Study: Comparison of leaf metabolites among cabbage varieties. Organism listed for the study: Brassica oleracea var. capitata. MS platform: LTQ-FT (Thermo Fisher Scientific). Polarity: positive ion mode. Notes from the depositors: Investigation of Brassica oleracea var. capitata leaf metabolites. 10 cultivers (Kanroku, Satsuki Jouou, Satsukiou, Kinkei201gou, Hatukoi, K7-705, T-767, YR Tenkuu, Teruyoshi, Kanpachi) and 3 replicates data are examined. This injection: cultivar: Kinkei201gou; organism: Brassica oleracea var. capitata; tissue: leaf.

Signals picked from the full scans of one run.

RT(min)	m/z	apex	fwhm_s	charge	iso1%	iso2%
17.17	670.156	2.7e4	11	-	-	-
17.17	857.229	2.6e4	7	-	-	-
17.17	1101.620	2.3e4	19	1	57	-
17.17	1101.736	1.8e4	26	-	-	-
17.17	1495.778	1.7e4	41	-	-	-
17.20	835.203	4.3e4	19	-	-	-
17.20	1034.446	2.7e4	25	-	-	-
17.20	834.182	2.4e4	14	-	-	-
17.20	1283.262	2.2e4	9	-	-	-
17.20	1379.241	1.6e4	11	-	-	-
17.20	1057.271	7.8e3	16	-	-	-
17.26	198.185	1.3e4	25	-	-	-
17.31	381.035	2.4e4	14	-	-	-
17.31	380.037	1.3e4	35	-	-	-
17.40	470.356	1.9e4	15	-	-	-
17.43	309.997	1.3e4	35	-	-	-
17.43	308.000	1.1e4	47	-	-	-
17.52	549.181	2.2e4	13	-	-	-
17.52	1121.730	1.0e4	45	-	-	-
17.52	223.500	7.9e3	19	-	-	-
17.55	536.197	3.7e4	9	-	-	-
17.55	420.150	3.3e4	11	-	-	-
17.55	1158.459	8.5e3	15	-	-	-
17.58	1124.680	3.5e4	70	-	-	-
17.58	1118.765	8.8e3	45	-	-	-
17.58	195.087	8.2e3	13	-	-	-
17.62	351.166	4.5e4	6	-	-	-
17.62	224.185	1.7e4	43	-	-	-
17.65	364.161	1.8e4	11	-	-	-
17.68	540.946	4.4e4	46	-	-	-
17.68	308.000	1.3e4	9	-	-	-
17.73	1123.677	4.9e4	76	-	-	-
17.73	876.259	3.7e4	9	1	40	-
17.73	551.351	2.2e4	32	-	-	-
17.73	382.029	2.2e4	30	-	-	-
17.73	294.263	1.4e4	38	-	-	-
17.73	377.032	1.1e4	51	-	-	-
17.76	810.398	4.3e4	59	-	-	-
17.76	470.357	1.9e4	48	-	-	-
17.76	610.274	1.8e4	35	-	-	-
17.76	308.000	1.3e4	22	-	-	-
17.76	223.509	8.8e3	60	-	-	-
17.80	249.206	1.5e4	19	-	-	-
17.87	198.185	1.2e4	35	-	-	-
17.90	266.232	4.5e4	91	-	-	-
17.90	376.042	3.9e4	83	-	-	-
17.90	531.171	3.5e4	11	-	-	-
17.90	1147.756	1.7e4	56	-	-	-
17.90	309.997	1.2e4	18	-	-	-
17.90	142.097	9.3e3	32	-	-	-
17.95	469.353	4.2e4	74	-	-	-
17.95	810.954	7.8e3	47	-	-	-
17.99	1119.655	1.0e4	38	-	-	-
17.99	195.087	9.0e3	13	-	-	-
18.02	1146.753	2.5e4	54	-	-	-
18.02	1132.737	8.7e3	16	-	-	-
18.06	378.039	4.2e4	71	-	-	-
18.06	641.270	1.1e4	77	-	-	-
18.09	382.029	1.8e4	32	-	-	-
18.09	551.852	1.6e4	64	-	-	-
18.09	249.206	1.4e4	20	-	-	-
18.09	1148.759	8.6e3	23	-	-	-
18.09	657.265	7.6e3	30	-	-	-
18.13	407.105	2.3e4	9	-	-	-
18.13	224.185	1.9e4	9	-	-	-
18.13	810.453	9.6e3	27	-	-	-
18.18	493.117	1.2e4	27	-	-	-
18.18	199.029	9.2e3	22	-	-	-
18.21	386.046	1.9e4	10	-	-	-
18.21	610.306	7.5e3	124	-	-	-
18.24	340.109	2.1e4	12	-	-	-
18.24	406.164	1.9e4	12	-	-	-
18.24	1140.654	1.5e4	53	-	-	-
18.24	391.284	1.1e4	22	-	-	-
18.27	195.087	8.0e3	14	-	-	-
18.30	356.133	3.5e4	7	-	-	-
18.30	224.185	1.7e4	26	-	-	-
18.33	339.104	5.4e4	10	-	-	-
18.33	339.100	4.0e4	10	1	16	-
18.33	355.094	2.7e4	11	-	-	-
18.33	947.381	1.3e4	10	-	-	-
18.33	495.114	1.2e4	32	-	-	-
18.36	355.099	3.7e4	11	-	-	-
18.40	406.163	2.1e4	11	-	-	-
18.40	610.274	1.8e4	13	-	-	-
18.40	355.107	1.5e4	18	-	-	-
18.40	1125.685	1.4e4	35	-	-	-
18.40	1101.736	8.1e3	19	-	-	-
18.40	267.236	7.6e3	35	-	-	-
18.43	810.900	4.4e4	16	-	-	-
18.43	266.230	1.0e4	91	-	-	-
18.43	612.290	8.2e3	13	-	-	-
18.46	142.097	8.7e3	25	-	-	-
18.49	876.259	5.3e4	7	-	-	-
18.49	318.162	3.0e4	8	-	-	-
18.49	1139.651	1.8e4	13	-	-	-
18.49	324.207	9.8e3	89	-	-	-
18.51	406.164	2.8e4	11	-	-	-
18.51	372.128	1.8e4	8	-	-	-
18.51	380.038	1.4e4	8	-	-	-
